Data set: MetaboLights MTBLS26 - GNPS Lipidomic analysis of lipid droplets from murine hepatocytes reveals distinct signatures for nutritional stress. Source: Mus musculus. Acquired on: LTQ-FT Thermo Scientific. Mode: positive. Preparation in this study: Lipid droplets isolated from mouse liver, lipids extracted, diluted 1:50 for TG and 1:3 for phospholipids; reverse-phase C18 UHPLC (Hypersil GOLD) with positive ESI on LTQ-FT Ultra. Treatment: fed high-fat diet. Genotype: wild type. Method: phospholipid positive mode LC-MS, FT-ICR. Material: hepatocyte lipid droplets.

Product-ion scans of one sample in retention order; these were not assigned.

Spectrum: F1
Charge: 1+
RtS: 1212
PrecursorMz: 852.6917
* 309.1388; 14
* 313.3636; 6
* 341.2727; 7
* 391.2727; 6
* 394.1818; 6
* 512.5455; 6
* 521.3636; 5
* 523.8632; 17
* 540.3223; 15
* 598.4089; 54
* 611.3636; 7
* 616.3636; 6
* 624.6710; 17
* 626.6935; 15
* 640.3636; 6
* 677.8182; 7
* 712.2272; 12
* 715.2728; 7
* 768.6364; 6
* 789.6593; 38
* 793.5590; 100
* 834.6870; 68
END

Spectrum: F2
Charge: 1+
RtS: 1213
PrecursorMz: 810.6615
* 201.1038; 3
* 293.2044; 13
* 311.2014; 17
* 339.2213; 4
* 465.3245; 100
* 511.3404; 14
* 649.4103; 17
* 793.4833; 23
END

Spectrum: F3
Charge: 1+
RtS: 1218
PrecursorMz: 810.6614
* 293.1780; 11
* 311.1808; 18
* 339.2384; 3
* 465.3048; 100
* 511.2987; 17
* 649.4536; 17
* 793.5046; 23
END

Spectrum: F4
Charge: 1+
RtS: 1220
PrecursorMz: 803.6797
* 351.2625; 61
* 475.4824; 44
* 479.5018; 6
* 511.3545; 10
* 533.3926; 93
* 535.5954; 11
* 547.5359; 23
* 637.6142; 33
* 645.5356; 30
* 659.4547; 100
END

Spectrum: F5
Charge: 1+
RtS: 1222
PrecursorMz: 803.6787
* 264.3202; 5
* 351.2317; 28
* 453.2949; 32
* 475.3982; 43
* 499.4265; 18
* 509.5945; 6
* 511.2886; 17
* 521.3155; 5
* 525.4137; 5
* 533.3097; 53
* 547.3859; 49
* 637.4634; 8
* 645.6835; 15
* 659.5413; 100
END

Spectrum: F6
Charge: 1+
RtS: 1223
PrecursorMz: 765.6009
* 288.2463; 3
* 289.2829; 4
* 313.3358; 10
* 327.0970; 10
* 439.3457; 12
* 440.3113; 5
* 441.3233; 9
* 442.2765; 10
* 443.2495; 4
* 461.2801; 40
* 487.2749; 5
* 491.2752; 4
* 509.2770; 100
* 599.4956; 9
* 603.4474; 4
* 621.4109; 97
* 747.4061; 12
END

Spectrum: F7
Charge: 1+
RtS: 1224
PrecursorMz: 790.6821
* 288.2038; 10
* 289.2050; 18
* 351.1648; 53
* 352.2332; 27
* 439.2650; 22
* 440.3379; 9
* 461.2871; 31
* 462.3493; 21
* 465.4524; 8
* 466.3665; 41
* 467.3665; 45
* 468.4876; 21
* 489.4682; 12
* 512.4754; 9
* 533.3327; 100
* 534.3478; 75
* 623.5317; 12
* 628.7122; 12
* 645.4561; 55
* 646.4061; 67
* 772.5630; 48
* 773.6230; 14
END

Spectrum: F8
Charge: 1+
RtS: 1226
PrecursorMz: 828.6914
* 264.1818; 7
* 309.1395; 13
* 347.0909; 7
* 381.2197; 19
* 414.5030; 12
* 480.6720; 15
* 481.8182; 6
* 489.9091; 7
* 498.5847; 19
* 500.4155; 57
* 507.7272; 26
* 516.8080; 28
* 546.3682; 24
* 550.8721; 18
* 571.4604; 100
* 572.4164; 88
* 573.6599; 32
* 576.7828; 14
* 577.3636; 6
* 599.4508; 26
* 660.9091; 7
* 811.5455; 6
END

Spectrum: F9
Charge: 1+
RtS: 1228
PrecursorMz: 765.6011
* 288.1498; 4
* 313.1742; 9
* 327.2726; 9
* 439.2927; 12
* 440.3362; 4
* 441.3218; 11
* 442.3493; 12
* 443.4451; 6
* 461.2825; 36
* 487.2659; 4
* 491.4050; 3
* 509.2857; 100
* 599.3790; 7
* 603.4430; 4
* 621.3948; 85
* 747.3719; 10
END

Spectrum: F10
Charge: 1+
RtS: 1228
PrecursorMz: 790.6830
* 287.1956; 15
* 288.2913; 29
* 351.1584; 23
* 352.1445; 13
* 439.4128; 17
* 461.1596; 23
* 465.3974; 31
* 466.2913; 66
* 467.3153; 99
* 468.3373; 73
* 469.3625; 14
* 488.3454; 14
* 489.2533; 16
* 533.2985; 71
* 534.3000; 41
* 627.4089; 25
* 628.4197; 38
* 645.3913; 46
* 646.4113; 46
* 755.5657; 13
* 772.5234; 100
* 773.4413; 44
END

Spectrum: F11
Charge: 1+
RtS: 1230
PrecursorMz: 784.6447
* 201.1230; 3
* 293.1841; 14
* 311.1664; 20
* 313.2046; 4
* 439.2905; 100
* 463.2933; 6
* 511.2755; 14
* 623.4384; 17
* 767.4798; 25
END

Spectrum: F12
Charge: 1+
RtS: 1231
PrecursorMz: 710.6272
* 411.2787; 14
* 437.2859; 81
* 439.2849; 39
* 465.3067; 32
* 549.3823; 100
* 693.4317; 16
END

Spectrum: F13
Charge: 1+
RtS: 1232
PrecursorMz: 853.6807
* 313.3520; 12
* 497.5244; 7
* 517.5301; 9
* 523.4495; 5
* 525.5115; 14
* 543.6369; 5
* 559.4442; 6
* 561.4894; 6
* 563.4492; 5
* 569.4387; 10
* 571.4577; 50
* 573.6296; 5
* 578.4825; 10
* 579.4776; 20
* 581.4962; 7
* 595.4596; 9
* 597.4317; 46
* 599.3979; 100
* 617.7680; 10
* 793.4528; 17
* 834.4834; 8
* 835.6666; 60
END

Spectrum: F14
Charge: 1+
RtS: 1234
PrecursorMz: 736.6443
* 263.1873; 5
* 437.2905; 15
* 439.2955; 63
* 463.2746; 83
* 465.3168; 35
* 575.4443; 100
* 719.4557; 13
END

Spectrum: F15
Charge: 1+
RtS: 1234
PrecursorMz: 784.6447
* 269.1966; 3
* 293.1532; 14
* 311.2064; 24
* 313.2292; 3
* 439.2604; 100
* 463.3033; 6
* 511.3032; 15
* 623.3679; 19
* 767.5112; 26
END

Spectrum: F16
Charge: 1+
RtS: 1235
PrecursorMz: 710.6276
* 411.2655; 17
* 437.2846; 79
* 439.2946; 46
* 465.3311; 33
* 549.3860; 100
* 693.4150; 15
END

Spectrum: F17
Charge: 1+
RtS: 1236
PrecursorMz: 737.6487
* 263.1632; 8
* 437.3365; 17
* 438.3048; 9
* 439.3187; 74
* 440.3318; 34
* 463.2746; 89
* 464.3225; 49
* 465.3524; 36
* 466.3316; 18
* 575.4643; 100
* 576.4489; 81
* 719.4503; 10
* 720.4683; 10
END

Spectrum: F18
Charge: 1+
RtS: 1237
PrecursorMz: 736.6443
* 263.1622; 6
* 437.2596; 15
* 439.2625; 61
* 463.3170; 85
* 465.3061; 36
* 575.3828; 100
* 719.4589; 14
END

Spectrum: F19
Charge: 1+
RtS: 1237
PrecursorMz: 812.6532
* 201.1704; 5
* 287.1531; 5
* 311.1758; 7
* 313.1479; 11
* 339.2623; 5
* 439.2464; 6
* 463.3294; 7
* 465.2927; 62
* 466.3159; 28
* 467.3128; 5
* 487.3175; 5
* 491.3660; 32
* 512.3088; 6
* 513.3843; 16
* 515.3406; 7
* 539.4301; 5
* 623.5600; 8
* 650.5319; 11
* 651.4459; 31
* 777.5854; 13
* 794.5811; 18
* 795.5394; 100
END

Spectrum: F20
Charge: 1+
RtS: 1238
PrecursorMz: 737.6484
* 263.1758; 7
* 437.2912; 16
* 438.3124; 9
* 439.3179; 77
* 440.3071; 36
* 463.3009; 88
* 464.2979; 50
* 465.3484; 34
* 466.3531; 20
* 575.4191; 100
* 576.4385; 72
* 719.4450; 11
* 720.4833; 13
END

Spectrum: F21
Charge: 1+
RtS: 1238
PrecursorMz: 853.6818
* 313.2049; 15
* 355.2632; 7
* 401.2881; 8
* 441.3844; 5
* 471.5005; 5
* 487.3534; 5
* 497.2892; 12
* 523.5127; 14
* 561.5240; 10
* 571.4868; 37
* 579.1196; 11
* 579.8093; 5
* 597.4877; 100
* 599.5326; 62
* 613.5627; 6
* 615.6157; 6
* 709.3832; 6
* 741.5439; 10
* 743.6462; 6
* 755.5948; 15
* 835.3482; 9
* 835.8556; 59
END

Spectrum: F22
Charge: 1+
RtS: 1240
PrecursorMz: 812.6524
* 269.1685; 6
* 293.2150; 6
* 295.2028; 6
* 311.1802; 10
* 313.1873; 14
* 339.2265; 7
* 439.3317; 6
* 463.2747; 7
* 465.3197; 85
* 466.3718; 36
* 467.3945; 9
* 491.3021; 39
* 512.3441; 7
* 513.3417; 17
* 515.3086; 7
* 597.4241; 6
* 623.4594; 7
* 650.4748; 7
* 651.4690; 36
* 777.5674; 9
* 794.5447; 21
* 795.4974; 100
END

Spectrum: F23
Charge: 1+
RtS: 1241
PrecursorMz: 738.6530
* 263.2018; 6
* 264.1851; 4
* 437.2918; 8
* 438.3224; 17
* 439.3075; 43
* 440.3398; 68
* 441.2990; 31
* 463.3311; 43
* 464.3372; 94
* 465.3358; 61
* 466.3298; 30
* 467.3664; 18
* 575.4529; 29
* 576.4181; 100
* 577.3957; 92
* 720.3798; 9
* 721.3538; 21
END

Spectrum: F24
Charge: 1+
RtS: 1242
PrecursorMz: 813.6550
* 201.1769; 7
* 287.1042; 9
* 295.2977; 14
* 313.1720; 21
* 314.3250; 9
* 339.2227; 9
* 464.2384; 8
* 465.3133; 92
* 466.3349; 70
* 467.3104; 26
* 468.4512; 11
* 491.3423; 49
* 492.4267; 21
* 513.4119; 15
* 514.4426; 15
* 515.3059; 9
* 624.5090; 9
* 651.4542; 31
* 652.4987; 40
* 778.5807; 8
* 795.6003; 55
* 796.5738; 100
END

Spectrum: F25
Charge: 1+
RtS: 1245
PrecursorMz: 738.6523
* 263.1766; 6
* 264.1886; 4
* 437.3132; 7
* 438.2975; 10
* 439.3186; 42
* 440.3073; 60
* 441.3228; 20
* 463.2974; 35
* 464.3150; 82
* 465.3500; 41
* 466.3532; 28
* 467.3261; 8
* 575.3373; 19
* 576.3464; 100
* 577.3969; 59
* 720.4689; 13
* 721.5042; 7
END

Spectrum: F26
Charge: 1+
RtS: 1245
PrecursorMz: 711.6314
* 411.2591; 16
* 412.2920; 11
* 437.3063; 71
* 438.2954; 60
* 439.3098; 43
* 440.3324; 39
* 465.3559; 27
* 466.3432; 25
* 549.4495; 71
* 550.4323; 100
* 693.5074; 7
* 694.4491; 13
END

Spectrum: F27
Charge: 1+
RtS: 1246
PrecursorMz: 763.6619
* 287.1637; 5
* 288.1787; 5
* 289.1895; 5
* 439.2935; 13
* 440.3053; 20
* 441.3390; 13
* 463.2880; 56
* 464.3432; 9
* 465.3334; 42
* 466.4410; 7
* 489.3082; 11
* 601.4348; 100
* 602.4622; 19
* 727.5228; 9
* 744.9654; 7
* 745.5136; 54
* 746.4725; 13
END

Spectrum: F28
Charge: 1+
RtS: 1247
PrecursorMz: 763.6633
* 287.1719; 4
* 288.1642; 4
* 289.2755; 5
* 439.2633; 11
* 440.2954; 15
* 441.3315; 9
* 463.2904; 55
* 464.3374; 8
* 465.3318; 44
* 466.3467; 6
* 489.3343; 11
* 601.4592; 100
* 602.4733; 19
* 727.5820; 8
* 745.4553; 62
* 746.4871; 12
END

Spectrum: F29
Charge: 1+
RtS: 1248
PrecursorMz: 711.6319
* 411.3048; 14
* 412.2717; 12
* 437.3394; 56
* 438.2975; 52
* 439.3125; 36
* 440.3051; 39
* 465.3593; 20
* 466.3594; 24
* 549.4433; 49
* 550.4053; 100
* 693.3377; 3
* 694.3745; 15
END

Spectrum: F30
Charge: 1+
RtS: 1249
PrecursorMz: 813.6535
* 201.1040; 4
* 293.2041; 11
* 295.2167; 7
* 311.1838; 21
* 313.1968; 15
* 339.1977; 4
* 341.2822; 3
* 439.2868; 4
* 465.3204; 79
* 466.3767; 5
* 467.3673; 100
* 468.3560; 3
* 491.3253; 15
* 511.3062; 11
* 513.2965; 11
* 515.3879; 3
* 539.4354; 3
* 623.3472; 6
* 651.4140; 28
* 777.5116; 5
* 795.4905; 64
* 796.6031; 4
END

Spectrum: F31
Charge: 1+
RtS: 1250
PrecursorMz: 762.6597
* 269.2242; 4
* 287.1784; 8
* 288.1272; 7
* 289.2998; 5
* 439.3608; 29
* 440.3180; 29
* 441.3187; 6
* 463.3102; 54
* 465.2909; 46
* 487.3443; 3
* 488.3566; 7
* 489.3155; 13
* 600.4501; 8
* 601.4438; 100
* 727.5328; 9
* 744.3459; 12
* 745.4426; 59
END

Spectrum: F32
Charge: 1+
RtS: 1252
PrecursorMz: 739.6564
* 264.1687; 3
* 438.3632; 8
* 439.3316; 21
* 440.3237; 35
* 441.3397; 47
* 442.3270; 25
* 463.2685; 9
* 464.3144; 30
* 465.2926; 62
* 466.3287; 60
* 467.3957; 23
* 468.4137; 13
* 576.3325; 27
* 577.4265; 63
* 578.4176; 100
* 704.7232; 3
* 722.4533; 20
END

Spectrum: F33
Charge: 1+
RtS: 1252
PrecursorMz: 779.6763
* 313.2149; 10
* 327.2979; 14
* 419.2393; 3
* 453.3835; 8
* 475.4497; 37
* 476.4932; 3
* 497.4682; 5
* 503.4149; 4
* 509.2673; 92
* 523.3530; 20
* 537.3146; 3
* 613.5527; 7
* 621.5455; 5
* 635.5167; 100
* 709.4942; 8
* 733.5917; 3
END

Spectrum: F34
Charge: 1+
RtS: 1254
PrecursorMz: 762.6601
* 287.0750; 3
* 289.2012; 7
* 439.3012; 21
* 440.3023; 11
* 463.2971; 48
* 465.3283; 38
* 489.3566; 18
* 600.4461; 4
* 601.4418; 100
* 727.5081; 11
* 744.4858; 6
* 745.4974; 52
END

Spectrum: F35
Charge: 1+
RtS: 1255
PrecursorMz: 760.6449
* 201.0877; 3
* 203.1282; 4
* 269.1886; 13
* 287.2171; 29
* 313.2184; 5
* 439.2847; 100
* 487.2864; 20
* 599.4150; 24
* 743.3957; 32
END

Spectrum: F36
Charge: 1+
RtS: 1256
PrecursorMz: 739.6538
* 201.2484; 3
* 263.2573; 4
* 264.1678; 4
* 437.3124; 3
* 438.3105; 7
* 439.2835; 22
* 440.3870; 41
* 441.3521; 50
* 442.3473; 31
* 463.3734; 11
* 464.3284; 41
* 465.3303; 83
* 466.3445; 60
* 467.3555; 32
* 468.4140; 15
* 575.4739; 4
* 576.4151; 32
* 577.4754; 75
* 578.4467; 100
* 721.6276; 3
* 722.4162; 22
END

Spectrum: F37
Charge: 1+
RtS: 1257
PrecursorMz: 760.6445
* 203.1333; 4
* 269.2185; 13
* 287.1657; 29
* 313.2330; 5
* 439.2925; 100
* 487.2849; 20
* 599.4124; 21
* 743.3644; 33
END

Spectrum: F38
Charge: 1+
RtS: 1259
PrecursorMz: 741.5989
* 439.3234; 10
* 441.3364; 4
* 442.2499; 4
* 459.2962; 12
* 461.2753; 33
* 463.3556; 14
* 465.3380; 9
* 466.3453; 7
* 467.3362; 7
* 485.2331; 89
* 487.3268; 18
* 575.3717; 28
* 578.4882; 5
* 579.4238; 7
* 597.4268; 100
END

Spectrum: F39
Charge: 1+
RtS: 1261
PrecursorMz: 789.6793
* 271.2454; 4
* 289.2205; 8
* 345.2004; 6
* 439.3172; 7
* 440.3233; 8
* 441.3422; 7
* 463.2802; 4
* 465.3298; 40
* 466.3065; 12
* 467.4241; 6
* 489.3081; 38
* 490.3189; 10
* 491.3386; 12
* 515.3909; 5
* 573.4407; 3
* 599.4296; 6
* 627.4173; 59
* 628.5001; 19
* 753.5129; 14
* 754.4832; 6
* 771.4600; 100
* 772.4591; 50
END

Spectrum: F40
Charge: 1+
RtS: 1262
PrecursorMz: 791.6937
* 353.2529; 16
* 439.3292; 5
* 461.2491; 25
* 464.9439; 3
* 465.4532; 3
* 467.3545; 7
* 487.4619; 19
* 507.3431; 7
* 509.3106; 36
* 513.5118; 3
* 535.3586; 55
* 625.4239; 5
* 647.4115; 100
END

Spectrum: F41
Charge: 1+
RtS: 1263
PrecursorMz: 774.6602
* 189.1026; 9
* 203.2076; 5
* 227.2256; 4
* 269.2669; 8
* 287.1118; 20
* 327.2513; 5
* 361.3762; 4
* 453.3046; 100
* 487.2382; 10
* 613.2700; 11
* 739.6013; 5
* 757.2086; 23
* 757.8120; 9
END

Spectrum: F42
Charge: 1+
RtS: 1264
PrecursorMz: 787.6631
* 201.1249; 3
* 269.1760; 6
* 287.1922; 11
* 295.2169; 10
* 313.1702; 24
* 439.3000; 100
* 440.2941; 8
* 465.3409; 48
* 467.3581; 5
* 487.2979; 9
* 513.3315; 14
* 625.3691; 26
* 751.4929; 3
* 769.4836; 41
END

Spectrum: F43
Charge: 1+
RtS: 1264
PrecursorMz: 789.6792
* 271.2299; 4
* 289.1594; 7
* 315.2150; 4
* 345.2129; 4
* 439.3525; 8
* 440.3071; 5
* 463.2902; 5
* 465.3562; 37
* 466.3688; 4
* 489.3528; 31
* 491.3452; 7
* 515.3173; 6
* 517.3275; 3
* 573.4415; 4
* 599.4395; 5
* 627.4521; 57
* 628.4555; 4
* 753.5029; 16
* 771.4512; 100
* 772.0276; 6
* 772.5750; 8
END

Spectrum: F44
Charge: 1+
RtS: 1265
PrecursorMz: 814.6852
* 293.2148; 13
* 294.1708; 9
* 311.2064; 18
* 312.1843; 14
* 313.1880; 3
* 465.3148; 9
* 466.3222; 16
* 467.3539; 80
* 468.3526; 100
* 469.3165; 5
* 511.2781; 7
* 512.3344; 14
* 540.3709; 3
* 624.4155; 3
* 651.4956; 4
* 652.4203; 22
* 796.4597; 37
* 797.4265; 13
END

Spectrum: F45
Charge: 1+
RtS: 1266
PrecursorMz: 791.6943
* 353.1192; 11
* 439.2594; 11
* 461.3974; 15
* 465.2148; 6
* 487.4436; 27
* 507.5127; 4
* 509.2888; 39
* 513.3856; 8
* 535.3034; 57
* 625.5244; 7
* 647.4490; 100
END

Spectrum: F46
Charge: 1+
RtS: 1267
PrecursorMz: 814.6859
* 201.1276; 3
* 293.2225; 14
* 294.2017; 10
* 311.2019; 20
* 312.1802; 14
* 313.2268; 4
* 341.2369; 4
* 465.3888; 9
* 466.3668; 14
* 467.3817; 80
* 468.3694; 100
* 469.3651; 6
* 511.3067; 10
* 512.3129; 14
* 540.3292; 4
* 624.3979; 4
* 651.4602; 6
* 652.4440; 22
* 796.5144; 44
* 797.4759; 13
END

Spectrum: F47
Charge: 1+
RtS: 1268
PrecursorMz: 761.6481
* 201.0888; 4
* 203.1219; 5
* 269.1820; 18
* 270.1621; 6
* 287.1846; 34
* 288.1581; 14
* 313.1920; 5
* 439.2859; 100
* 440.2854; 58
* 487.2675; 19
* 488.3951; 12
* 599.4312; 16
* 600.3781; 20
* 743.3856; 19
* 744.3864; 33
END

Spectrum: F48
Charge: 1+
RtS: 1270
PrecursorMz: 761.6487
* 201.1082; 6
* 203.1486; 5
* 259.2074; 3
* 269.2062; 17
* 270.1976; 4
* 287.1636; 34
* 288.1473; 10
* 313.2150; 5
* 439.3160; 100
* 440.3175; 44
* 487.2980; 18
* 488.3010; 10
* 599.4462; 18
* 600.4321; 14
* 743.3348; 21
* 744.3182; 27
END

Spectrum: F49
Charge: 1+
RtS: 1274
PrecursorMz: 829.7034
* 347.4121; 3
* 491.4644; 6
* 499.5273; 21
* 501.3758; 4
* 517.5909; 7
* 519.3949; 5
* 547.4457; 20
* 572.5491; 5
* 573.5031; 100
* 575.4752; 12
* 577.5326; 4
* 601.5168; 13
* 811.0423; 3
* 811.7516; 25
END

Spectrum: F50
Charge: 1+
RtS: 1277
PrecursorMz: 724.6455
* 425.3151; 26
* 437.4169; 6
* 439.3129; 31
* 451.3043; 59
* 453.3266; 4
* 465.3041; 44
* 563.4373; 100
* 577.4326; 4
* 707.4377; 12
END

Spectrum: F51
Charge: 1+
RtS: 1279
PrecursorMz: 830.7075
* 264.2453; 100
* 280.2313; 8
* 493.6902; 4
* 499.4792; 15
* 500.3940; 16
* 502.4413; 87
* 504.6777; 4
* 513.3196; 3
* 515.3179; 4
* 547.5758; 8
* 548.4601; 6
* 573.5125; 31
* 574.4901; 51
* 575.5981; 9
* 576.8145; 12
* 602.4916; 15
* 811.4988; 4
* 812.7728; 22
END

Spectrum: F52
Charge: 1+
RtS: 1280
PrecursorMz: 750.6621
* 263.1978; 5
* 451.3226; 39
* 453.2799; 48
* 463.3018; 45
* 465.2872; 63
* 477.2998; 13
* 479.3081; 6
* 575.3967; 13
* 589.4061; 100
* 589.9339; 3
* 732.9410; 5
* 733.5441; 17
END

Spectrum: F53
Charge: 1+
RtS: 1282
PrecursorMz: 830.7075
* 264.2056; 100
* 280.3464; 8
* 499.5408; 5
* 501.8033; 5
* 502.4285; 68
* 528.7276; 3
* 573.5846; 12
* 574.4109; 23
* 576.4532; 3
* 812.8828; 4
END

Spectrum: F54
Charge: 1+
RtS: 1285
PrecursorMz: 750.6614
* 263.1674; 4
* 451.3119; 41
* 453.3528; 49
* 463.2884; 50
* 465.3136; 77
* 477.2976; 17
* 479.3148; 9
* 575.4212; 15
* 589.4205; 100
* 733.4217; 24
END

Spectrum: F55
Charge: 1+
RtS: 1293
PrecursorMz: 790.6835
* 201.0655; 4
* 203.1226; 6
* 269.1879; 13
* 270.1807; 11
* 287.1823; 31
* 288.1576; 22
* 341.2324; 4
* 466.3966; 3
* 467.3436; 76
* 468.3599; 100
* 469.3112; 4
* 487.3170; 14
* 488.3390; 19
* 627.4824; 6
* 628.4306; 29
* 754.5062; 4
* 772.4082; 56
* 773.4539; 4
END

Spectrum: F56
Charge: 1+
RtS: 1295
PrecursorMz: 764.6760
* 463.3030; 14
* 465.2706; 100
* 467.3225; 14
* 491.3278; 5
* 575.3705; 6
* 603.4397; 72
* 747.4088; 17
END

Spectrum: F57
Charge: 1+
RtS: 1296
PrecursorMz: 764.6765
* 463.2535; 12
* 465.3050; 100
* 467.3193; 14
* 491.3568; 5
* 575.4229; 4
* 602.4611; 3
* 603.4265; 67
* 747.4401; 16
END

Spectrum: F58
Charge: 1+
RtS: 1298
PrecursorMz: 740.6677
* 439.2901; 22
* 440.3112; 49
* 441.2873; 34
* 465.3966; 40
* 466.3605; 94
* 467.3519; 73
* 577.4459; 18
* 578.4877; 79
* 579.4391; 100
* 722.5522; 7
* 723.4595; 18
END

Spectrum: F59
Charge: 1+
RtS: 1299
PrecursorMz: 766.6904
* 463.3569; 9
* 464.3700; 14
* 465.3798; 70
* 466.3601; 100
* 467.3529; 13
* 468.3711; 15
* 491.3796; 3
* 492.3872; 6
* 576.4420; 6
* 603.4983; 22
* 604.4451; 94
* 605.5535; 4
* 748.4408; 28
END

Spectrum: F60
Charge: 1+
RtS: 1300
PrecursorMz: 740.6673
* 439.3555; 25
* 440.3320; 51
* 441.2944; 31
* 465.3777; 42
* 466.3850; 95
* 467.3640; 61
* 577.3987; 14
* 578.3981; 81
* 579.4269; 100
* 722.3882; 8
* 723.4222; 15
END

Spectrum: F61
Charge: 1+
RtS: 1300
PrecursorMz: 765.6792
* 463.3264; 16
* 465.3298; 100
* 466.3703; 14
* 467.3694; 15
* 491.3025; 6
* 575.4360; 6
* 603.4818; 70
* 604.4506; 13
* 747.4822; 17
* 748.5403; 4
END

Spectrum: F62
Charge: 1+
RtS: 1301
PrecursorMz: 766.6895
* 463.3300; 10
* 464.3731; 16
* 465.3689; 67
* 466.3461; 100
* 467.3859; 13
* 468.3666; 15
* 492.3911; 6
* 576.4451; 7
* 603.4926; 22
* 604.4146; 90
* 748.4337; 26
END

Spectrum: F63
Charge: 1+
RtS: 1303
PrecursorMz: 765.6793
* 463.2901; 17
* 465.3075; 100
* 466.3374; 13
* 467.3594; 16
* 491.3326; 6
* 575.4622; 5
* 603.4482; 69
* 604.4427; 12
* 747.4808; 17
END
